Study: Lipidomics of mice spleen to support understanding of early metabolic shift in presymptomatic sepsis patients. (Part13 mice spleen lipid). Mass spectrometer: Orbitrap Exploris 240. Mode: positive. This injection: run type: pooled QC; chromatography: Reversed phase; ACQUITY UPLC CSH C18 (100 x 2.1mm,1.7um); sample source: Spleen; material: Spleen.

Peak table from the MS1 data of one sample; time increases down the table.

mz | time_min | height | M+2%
1118.225 | 13.66 | 3.5e6 | -
818.193 | 13.66 | 3.4e6 | -
790.632 | 13.66 | 3.1e6 | -
1296.343 | 13.66 | 3.0e6 | -
893.212 | 13.66 | 1.5e6 | -
1223.329 | 13.66 | 1.3e6 | -
586.541 | 13.67 | 4.5e6 | -
1160.003 | 13.67 | 4.4e6 | 29
1119.224 | 13.67 | 3.9e6 | 63
551.503 | 13.67 | 3.4e6 | -
607.470 | 13.67 | 3.1e6 | -
1141.211 | 13.67 | 2.4e6 | -
1175.283 | 13.67 | 1.8e6 | -
1180.291 | 13.67 | 1.7e6 | -
1024.365 | 13.67 | 1.3e6 | 102
1001.288 | 13.67 | 1.3e6 | -
685.436 | 13.67 | 9.3e5 | -
1162.280 | 13.68 | 4.0e6 | -
1177.287 | 13.68 | 3.8e6 | -
1084.344 | 13.68 | 1.6e6 | 92
1155.184 | 13.68 | 1.6e6 | 106
732.590 | 13.68 | 9.7e5 | -
629.551 | 13.68 | 8.3e5 | -
1427.426 | 13.68 | 6.8e5 | -
1023.380 | 13.68 | 5.6e5 | -
1129.372 | 13.68 | 5.0e5 | -
1284.277 | 13.69 | 2.8e6 | -
722.528 | 13.69 | 1.5e6 | -
651.532 | 13.69 | 1.3e6 | -
646.577 | 13.69 | 1.2e6 | -
1117.347 | 13.69 | 9.9e5 | -
1348.237 | 13.69 | 9.4e5 | -
1326.312 | 13.69 | 8.3e5 | -
704.213 | 13.69 | 4.9e5 | -
629.196 | 13.69 | 4.7e5 | -
1414.221 | 13.70 | 2.0e6 | -
1268.254 | 13.70 | 1.8e6 | -
1267.262 | 13.70 | 1.3e6 | -
1102.198 | 13.70 | 8.5e5 | 94
912.273 | 13.70 | 6.8e5 | -
